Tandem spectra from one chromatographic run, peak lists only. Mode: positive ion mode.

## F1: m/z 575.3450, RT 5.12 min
#m/z	Intensity %
73.069	8
81.073	4
89.057	39
99.083	4
129.102	4
131.068	4
131.073	12
133.087	100
133.098	13
134.090	7
134.100	6
143.120	7
175.095	4
177.113	49
187.146	5
239.152	8
261.177	7
265.111	4
283.172	5
288.105	5
320.189	5
341.259	6
346.251	4
347.886	8
361.241	5
376.202	5
486.986	5
487.278	5

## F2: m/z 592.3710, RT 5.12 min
#m/z	Intensity %
87.048	4
89.057	25
89.065	15
100.088	4
113.098	8
121.097	10
133.086	100
133.094	34
143.106	5
177.107	22
177.120	9
187.134	11
187.143	5
195.124	7
231.160	11
231.171	7
239.148	6
275.189	15
283.174	13
309.139	5
312.203	5
381.255	6
533.223	4
542.835	5
557.339	5
575.202	5
575.360	38
576.375	19

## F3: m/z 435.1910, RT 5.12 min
#m/z	Intensity %
70.029	25
84.045	31
119.085	29
123.094	35
177.101	28
249.179	27
270.103	56
305.165	100
306.049	27
307.116	40
315.133	46
320.152	32
322.254	87
335.147	26
335.172	31
345.079	36
345.136	52
348.977	26
349.163	37
353.131	26
361.061	49
377.164	32
391.224	26
395.207	29
406.188	63
418.232	27
418.306	47
435.193	79

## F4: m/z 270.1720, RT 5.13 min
#m/z	Intensity %
114.091	23
121.101	29
133.078	17
145.082	15
148.089	31
149.034	15
151.071	14
152.151	20
156.103	27
159.068	23
170.099	13
170.108	54
171.097	13
172.134	19
182.062	14
184.008	19
184.114	15
199.167	14
204.138	14
210.141	14
224.147	33
226.124	21
227.144	24
237.153	24
240.139	26
241.147	33
242.110	19
252.177	100

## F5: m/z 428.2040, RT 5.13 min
#m/z	Intensity %
114.099	73
277.129	73
330.214	100
334.199	92
360.207	76
362.030	74
366.271	90
411.195	94

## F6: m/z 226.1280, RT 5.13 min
#m/z	Intensity %
84.046	3
86.103	3
98.962	7
98.974	2
99.968	3
100.975	3
112.122	5
137.102	4
144.087	6
168.077	4
170.093	6
170.102	5
171.096	3
171.107	4
181.086	4
183.106	3
194.104	3
196.112	100
196.122	22
197.113	13
197.123	13
198.119	4
198.127	3
210.124	26
210.135	10
211.093	3
211.135	61
212.138	7

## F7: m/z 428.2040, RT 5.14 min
#m/z	Intensity %
100.117	47
210.147	100
266.206	54
421.224	49

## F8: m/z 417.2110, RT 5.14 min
#m/z	Intensity %
96.070	14
133.080	28
133.087	53
133.094	38
137.055	14
149.030	19
156.147	18
161.135	19
165.088	14
177.107	29
177.117	23
189.069	14
189.095	18
205.062	14
223.139	15
237.137	18
243.126	19
248.103	31
280.228	40
285.130	19
301.130	14
318.129	19
356.219	19
357.199	26
381.222	35
383.087	14
399.177	25
417.210	100

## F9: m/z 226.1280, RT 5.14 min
#m/z	Intensity %
79.053	2
84.092	3
93.084	5
97.971	7
101.949	3
110.995	2
119.069	3
134.097	4
138.963	4
145.006	3
168.082	5
170.099	18
181.084	8
181.092	7
182.100	10
186.130	3
195.109	8
196.109	71
196.119	66
197.111	6
197.121	18
210.129	54
211.135	100
211.151	18
212.131	6
212.137	14
212.150	4
226.124	8

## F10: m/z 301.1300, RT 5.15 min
#m/z	Intensity %
99.030	30
106.089	22
112.021	25
121.065	21
127.078	27
140.142	27
149.067	100
168.103	22
173.074	21
183.076	21
183.112	44
189.095	22
204.090	23
220.059	24
220.151	33
226.125	24
241.147	23
256.158	22
256.187	23
257.084	37
257.134	23
260.209	44
261.146	34
266.133	30
266.157	22
269.178	27
273.073	21
284.205	55

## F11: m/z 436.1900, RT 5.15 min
#m/z	Intensity %
127.069	45
129.051	55
141.815	48
164.071	45
238.170	66
240.075	64
242.078	61
244.095	91
251.101	45
254.205	55
276.063	52
277.113	57
279.119	45
279.128	45
288.130	52
310.342	57
317.244	55
321.238	77
330.191	50
330.822	55
344.996	48
345.198	50
346.028	59
361.166	93
384.091	55
396.270	55
407.216	61
418.212	100

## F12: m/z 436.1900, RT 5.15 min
#m/z	Intensity %
105.038	35
115.034	27
140.076	29
140.968	26
142.938	40
163.123	27
164.143	24
167.042	29
206.036	24
221.133	30
227.180	28
231.057	31
234.054	100
235.108	30
264.130	58
265.982	24
269.064	23
276.069	35
291.131	24
305.009	50
308.161	26
309.228	38
336.207	24
337.116	39
356.239	24
376.267	25
396.041	26
436.188	46

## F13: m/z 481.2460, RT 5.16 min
#m/z	Intensity %
100.040	29
151.050	38
155.069	68
162.037	29
200.105	48
271.162	30
320.169	39
331.171	36
347.200	58
361.197	55
362.078	36
362.165	39
379.207	38
382.130	33
387.211	44
389.195	33
399.811	33
401.260	34
405.217	37
419.244	28
423.218	39
423.244	53
424.208	40
435.224	100
441.230	38
452.549	30
463.269	90
464.261	35

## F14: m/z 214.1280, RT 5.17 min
#m/z	Intensity %
70.998	2
82.039	9
107.088	3
117.070	5
122.055	2
127.055	3
130.071	2
131.936	5
147.090	2
156.079	4
157.087	7
158.093	6
165.070	3
169.088	4
170.095	14
171.100	16
171.109	23
172.113	5
182.105	7
184.116	35
185.119	100
186.117	8
186.132	6
198.133	38
199.137	27
199.148	9
200.136	5
200.146	3

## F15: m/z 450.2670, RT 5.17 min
#m/z	Intensity %
73.028	33
114.095	56
151.111	35
152.106	40
162.020	36
178.106	79
181.054	32
205.007	35
208.073	37
230.208	41
275.119	33
287.194	40
302.671	48
309.115	52
321.105	37
323.124	52
326.154	100
363.200	36
368.990	35
371.658	33
376.275	39
379.059	35
386.240	33
388.133	33
391.117	39
403.118	43
432.296	89
432.315	99

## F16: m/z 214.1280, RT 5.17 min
#m/z	Intensity %
85.012	2
90.901	4
90.907	1
109.108	2
115.055	2
130.074	1
131.080	4
131.931	3
135.018	1
137.966	1
142.067	1
143.067	1
143.089	1
156.088	2
158.094	1
170.099	5
171.106	18
172.108	6
181.086	2
184.113	28
185.119	100
186.124	18
198.099	1
198.131	29
199.134	18
199.148	2
200.139	2
200.146	3

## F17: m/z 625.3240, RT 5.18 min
#m/z	Intensity %
162.054	2
283.972	2
299.122	3
333.766	3
336.190	2
342.678	1
350.029	2
351.239	3
395.320	2
425.944	4
450.149	2
463.249	2
463.983	2
467.065	2
526.210	3
526.306	2
548.137	2
552.101	2
559.276	2
561.241	3
567.301	3
579.191	2
580.216	2
580.357	2
580.714	3
595.315	2
615.947	2
625.333	100

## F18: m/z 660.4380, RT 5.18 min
#m/z	Intensity %
80.948	44
203.126	35
213.081	61
213.091	39
258.134	89
288.132	37
422.158	43
427.134	48
430.733	54
445.161	63
456.098	46
459.292	41
460.032	59
467.069	39
482.659	37
489.973	37
536.017	35
548.184	87
566.104	39
574.300	39
575.554	100
580.914	44
599.753	44
615.612	37
618.776	37
625.372	39
642.340	67
650.494	39

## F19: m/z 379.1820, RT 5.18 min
#m/z	Intensity %
89.037	29
112.116	32
114.093	38
120.095	35
130.038	30
133.100	30
172.092	34
193.097	44
226.049	30
226.106	41
233.071	26
235.099	34
237.123	29
239.142	31
247.100	26
261.030	38
262.181	26
282.997	71
303.168	64
319.168	26
321.167	92
322.167	43
322.184	52
332.106	37
343.226	52
353.210	39
361.191	100
361.214	100

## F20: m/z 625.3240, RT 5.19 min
#m/z	Intensity %
368.117	100
372.089	46
388.002	54
402.131	79
402.151	50
427.264	94
434.213	69
442.232	58
448.396	54
456.251	60
458.244	60
463.003	44
481.355	48
481.816	73
482.258	50
493.777	69
500.727	98
512.612	65
520.892	46
530.047	48
540.239	60
541.639	54
567.307	77
582.227	48
586.161	56
608.403	46
612.436	73
620.226	75

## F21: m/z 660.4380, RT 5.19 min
#m/z	Intensity %
209.119	50
242.077	62
267.119	48
274.173	48
288.114	88
378.170	60
435.229	48
451.855	60
493.104	55
506.283	52
527.642	69
562.742	57
587.308	69
597.118	48
603.270	48
604.415	93
611.689	100
613.164	90
614.343	90
616.305	48
620.210	45
620.259	55
620.803	86
630.320	71
633.242	76
644.343	48
651.822	50
652.292	52

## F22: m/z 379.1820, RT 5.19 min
#m/z	Intensity %
112.117	7
147.080	6
155.131	6
185.071	6
191.074	6
206.108	7
207.104	6
209.081	6
213.166	10
223.137	10
239.105	6
246.117	6
251.100	8
257.160	6
271.166	9
275.124	6
278.141	7
291.120	6
292.125	6
299.157	7
303.152	12
303.166	20
321.168	45
323.155	7
338.170	7
344.255	6
351.225	9
361.200	100

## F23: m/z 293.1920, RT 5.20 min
#m/z	Intensity %
81.046	2
81.067	1
91.052	2
105.072	2
112.115	2
139.120	2
139.132	2
146.105	2
165.066	2
165.108	2
165.139	12
179.151	1
193.135	100
194.139	7
202.066	1
206.027	1
211.145	23
211.153	7
212.111	2
212.155	5
220.118	2
225.202	2
253.104	2
265.109	2
275.211	4
276.215	2
277.231	3
278.063	2

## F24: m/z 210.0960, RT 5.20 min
#m/z	Intensity %
82.063	1
84.038	1
91.048	3
102.956	2
108.023	2
119.096	6
123.116	1
126.095	3
128.053	2
129.079	2
132.047	1
140.954	2
141.063	2
143.026	2
145.088	3
155.071	1
180.080	6
181.089	3
182.101	2
182.148	2
183.092	2
194.099	8
195.104	100
195.114	37
195.126	5
196.103	3
196.113	7
208.108	3

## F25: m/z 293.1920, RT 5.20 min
#m/z	Intensity %
117.080	3
121.101	3
123.115	2
137.109	2
139.120	5
146.071	5
158.099	3
165.128	3
165.145	10
175.116	4
181.095	3
193.132	100
194.135	6
194.144	6
199.005	3
211.009	3
211.142	10
211.151	9
211.165	3
212.148	11
223.130	3
227.085	3
234.133	6
242.021	4
257.163	3
264.183	4
275.210	6
275.221	4

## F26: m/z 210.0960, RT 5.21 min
#m/z	Intensity %
52.022	1
77.040	2
86.100	3
86.960	1
99.075	2
105.038	2
106.074	5
109.020	1
119.093	1
120.017	2
126.059	2
127.055	5
128.968	1
131.986	2
133.032	2
153.077	3
167.073	2
168.077	1
169.090	1
180.076	1
182.100	4
194.091	4
194.101	7
195.105	100
196.105	6
196.115	11
200.077	2
208.112	3

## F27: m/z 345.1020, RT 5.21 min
#m/z	Intensity %
95.064	23
97.085	9
111.014	9
135.060	16
136.111	18
143.169	11
147.120	8
151.116	11
185.056	9
191.168	11
203.081	10
214.141	8
220.102	10
223.026	10
227.156	16
246.167	8
255.156	67
262.999	11
264.021	9
270.107	10
273.167	100
274.167	11
286.162	8
292.228	8
305.156	10
322.258	15
327.167	14
327.252	12

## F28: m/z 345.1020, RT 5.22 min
#m/z	Intensity %
121.026	15
123.119	12
129.056	12
133.082	22
147.080	14
160.139	12
164.073	12
177.143	17
191.984	20
195.096	14
223.140	13
224.137	18
226.160	12
231.045	12
241.081	14
245.176	19
249.053	15
250.084	13
251.180	15
255.159	89
256.164	33
263.180	16
273.168	100
284.039	12
285.116	19
287.158	30
290.174	18
345.102	15

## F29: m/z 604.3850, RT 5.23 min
#m/z	Intensity %
141.097	59
143.109	43
255.177	95
277.107	49
300.059	84
301.108	44
305.143	41
352.181	54
367.039	48
381.713	48
402.213	46
412.041	40
441.247	57
463.833	40
474.380	38
504.110	57
509.252	38
514.145	38
523.619	100
540.115	43
540.377	52
545.258	38
546.347	63

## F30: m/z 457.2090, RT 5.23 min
#m/z	Intensity %
104.109	32
120.041	30
121.070	29
135.081	32
141.028	47
170.012	42
181.087	43
213.087	66
217.105	56
223.028	35
276.187	32
289.214	52
301.708	34
313.198	64
337.088	48
341.059	78
360.278	79
367.199	31
369.223	35
373.118	34
375.704	43
393.078	100
394.067	31
399.103	79
399.118	48
400.231	31
413.208	58
435.224	81

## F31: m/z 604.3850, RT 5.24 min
#m/z	Intensity %
457.143	65
463.262	62
474.130	57
550.139	83
560.577	54
569.193	77
586.421	88
596.916	100

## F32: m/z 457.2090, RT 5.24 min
#m/z	Intensity %
101.978	12
112.117	14
133.086	17
140.030	20
152.115	14
153.132	13
157.105	18
161.053	21
185.071	12
193.103	17
196.039	12
197.087	12
206.153	13
228.056	13
233.071	36
243.083	26
253.132	13
256.191	14
260.057	15
339.192	16
357.835	27
398.181	13
399.111	100
399.125	39
411.111	23
414.257	12
428.227	90
432.821	15

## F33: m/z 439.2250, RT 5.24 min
#m/z	Intensity %
86.097	15
89.059	100
89.069	27
133.084	66
133.093	38
144.080	23
173.067	14
177.109	12
177.119	29
177.128	24
182.163	17
190.093	16
191.153	12
195.106	13
222.155	12
224.930	19
232.125	21
295.955	12
333.835	14
337.038	13
346.127	15
357.081	14
357.694	22
368.143	20
375.189	15
380.116	18
391.211	16
439.231	37

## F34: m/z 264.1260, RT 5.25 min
#m/z	Intensity %
55.058	12
93.072	11
107.085	6
108.082	15
109.062	7
110.988	7
115.066	7
126.033	10
126.949	9
136.932	6
149.024	11
155.080	20
157.979	8
162.130	7
165.114	6
168.060	8
168.097	7
172.043	10
173.130	6
182.083	100
183.083	8
183.093	13
190.123	7
206.066	7
206.074	8
216.173	7
218.149	7
246.070	8

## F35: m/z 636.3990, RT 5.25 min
#m/z	Intensity %
87.044	4
89.060	21
99.082	5
103.071	4
131.065	5
133.087	100
151.098	4
175.095	6
177.109	28
177.121	9
178.119	5
187.137	4
221.136	11
221.146	3
231.157	5
239.158	7
275.177	3
283.178	10
293.195	4
327.206	7
355.249	4
365.050	3
371.223	3
470.229	3
473.092	6
569.216	4
619.392	57
620.410	5

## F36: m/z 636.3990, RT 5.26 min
#m/z	Intensity %
87.045	5
88.058	5
89.056	11
89.061	23
131.067	8
133.086	100
143.107	17
158.070	7
177.108	12
177.116	19
195.120	6
212.119	5
221.141	11
231.163	14
239.152	7
265.166	7
275.188	6
275.206	6
283.165	6
327.193	8
338.235	12
371.237	6
497.541	6
601.383	9
619.387	75
620.386	23
620.410	10
636.398	6

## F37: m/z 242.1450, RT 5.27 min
#m/z	Intensity %
69.075	6
72.082	9
79.055	7
81.058	8
81.068	5
83.087	16
96.083	51
97.065	10
107.054	8
114.093	71
116.118	5
124.076	84
125.062	100
126.064	12
135.099	5
142.082	7
142.090	5
159.053	7
163.155	6
172.050	5
173.117	6
196.170	32
196.181	18
199.119	6
224.143	13
224.163	16
226.129	12
235.161	5

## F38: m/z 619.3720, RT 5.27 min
#m/z	Intensity %
89.058	35
89.068	8
99.081	15
133.086	100
134.088	13
143.107	53
161.113	10
163.101	10
177.104	7
177.111	25
177.119	19
187.126	11
187.145	11
221.143	12
231.159	20
271.092	8
283.175	15
315.071	9
320.726	7
337.183	7
376.200	11
394.255	8
410.085	9
467.219	8
509.066	8
519.736	8
555.524	14
619.366	11

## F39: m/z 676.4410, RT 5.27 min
#m/z	Intensity %
262.114	39
284.021	34
361.133	42
370.057	38
377.097	38
379.044	39
387.194	33
405.258	36
451.296	47
452.076	44
483.688	45
497.153	45
510.680	34
535.003	47
561.142	39
568.207	52
595.746	38
600.072	36
600.449	47
617.824	59
632.395	39
635.199	100
635.228	100
636.221	73
646.643	47
648.854	34
655.959	41
667.889	39

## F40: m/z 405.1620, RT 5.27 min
#m/z	Intensity %
121.103	16
125.086	15
130.086	15
137.065	14
159.026	22
167.014	15
174.033	19
185.132	15
197.057	15
211.111	15
214.978	26
222.122	14
266.187	23
271.174	18
273.170	22
279.692	18
292.173	15
314.157	18
322.695	19
333.241	20
344.182	42
347.132	80
347.148	100
387.053	17
387.099	21
387.183	66
388.207	15
405.157	32

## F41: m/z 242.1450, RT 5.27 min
#m/z	Intensity %
69.070	28
79.063	27
81.070	55
83.091	33
96.081	57
96.088	36
97.000	11
97.066	20
98.986	10
100.115	33
111.972	10
113.013	13
114.088	70
114.097	75
116.068	17
124.066	15
124.080	63
125.057	100
125.070	42
143.088	15
183.100	16
196.170	58
196.180	17
197.172	24
197.180	18
214.166	26
224.142	16
224.167	15

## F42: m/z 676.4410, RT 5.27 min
#m/z	Intensity %
115.958	27
130.040	25
153.106	36
299.087	29
327.203	37
344.102	25
399.217	48
414.066	29
433.999	54
481.282	30
486.197	100
493.133	37
496.089	65
509.819	40
528.689	25
534.201	25
578.203	45
580.601	40
606.327	33
609.032	40
611.219	49
618.929	29
634.268	29
634.528	30
635.196	98
663.843	34
667.268	36
672.519	43

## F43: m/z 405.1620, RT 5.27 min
#m/z	Intensity %
113.119	12
114.097	18
123.085	12
146.107	11
163.122	15
164.110	10
175.072	18
181.087	18
198.085	10
208.137	18
227.113	10
237.159	19
263.204	10
274.115	13
279.151	10
279.210	18
289.192	15
295.115	17
305.144	18
308.141	12
343.180	13
347.142	27
347.154	14
351.117	22
365.193	24
378.208	12
387.180	100
387.196	39

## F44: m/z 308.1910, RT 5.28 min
#m/z	Intensity %
123.069	1
136.078	4
178.123	1
179.124	1
179.136	2
180.137	1
262.217	17
263.221	2
290.173	2
290.211	100
290.238	2
291.217	17

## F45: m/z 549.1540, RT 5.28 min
#m/z	Intensity %
173.095	16
189.131	18
204.021	31
215.135	26
239.096	26
270.102	18
302.057	20
312.148	16
358.926	28
382.102	100
382.118	63
383.108	64
390.224	17
401.010	30
403.121	18
432.915	23
450.241	18
451.259	36
463.264	21
464.143	19
464.275	17
467.170	19
468.254	23
501.170	18
506.386	30
509.242	32
514.311	20
531.187	32

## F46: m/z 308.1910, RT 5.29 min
#m/z	Intensity %
59.052	2
122.060	1
123.068	1
136.081	2
150.093	1
178.124	1
179.132	6
192.143	1
245.142	1
262.219	14
290.212	100
291.216	14

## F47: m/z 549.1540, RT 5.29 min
#m/z	Intensity %
126.137	23
127.032	26
132.033	32
170.112	21
175.026	27
207.058	22
207.075	25
210.057	48
277.067	38
298.073	24
311.089	22
350.164	22
367.115	30
369.207	22
376.113	24
376.748	24
382.106	100
389.209	23
390.960	27
391.257	21
397.125	32
399.215	22
429.096	24
450.810	23
452.213	24
476.120	33
507.143	23
531.320	33

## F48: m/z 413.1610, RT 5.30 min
#m/z	Intensity %
69.073	3
163.076	5
176.143	4
203.105	4
204.167	4
214.117	6
225.082	4
235.178	8
251.127	100
252.136	10
265.194	5
267.121	8
267.134	6
267.966	5
295.191	8
310.195	5
314.183	4
317.223	4
321.077	5
332.118	5
349.200	52
350.206	5
355.093	5
355.214	4
366.108	5
369.111	5
377.151	4
377.229	4

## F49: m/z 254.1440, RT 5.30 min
#m/z	Intensity %
79.054	6
81.071	8
83.083	6
83.089	7
100.113	12
105.071	7
109.066	100
109.095	5
119.090	6
126.059	6
126.091	11
136.070	5
136.076	8
137.056	30
137.064	46
138.064	6
141.037	5
152.064	5
153.056	9
182.073	5
198.130	6
208.153	5
208.172	5
210.095	7
222.130	7
224.073	5
236.145	10
238.128	10

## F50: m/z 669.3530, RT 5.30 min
#m/z	Intensity %
137.094	1
238.015	2
287.128	2
340.182	2
342.254	2
350.108	2
374.207	2
396.175	2
422.056	1
432.126	2
448.033	3
461.241	1
470.817	2
495.604	3
531.995	2
539.900	2
541.096	2
565.339	2
577.251	2
583.719	2
585.302	2
590.208	2
609.302	3
628.674	2
633.158	2
634.329	3
637.160	2
669.359	100

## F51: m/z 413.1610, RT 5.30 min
#m/z	Intensity %
96.079	5
117.057	5
130.093	5
152.107	6
157.099	7
186.075	11
211.091	6
213.040	5
233.093	5
236.145	8
245.132	10
251.126	100
252.128	19
260.034	9
267.140	5
268.707	6
274.974	5
287.130	6
290.119	6
295.104	5
298.234	6
309.166	5
313.164	15
313.233	9
314.184	5
349.198	61
351.244	10
367.205	8

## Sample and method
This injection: run type: blank
Data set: CoverCrop RootExudates LCMS/MS DDA
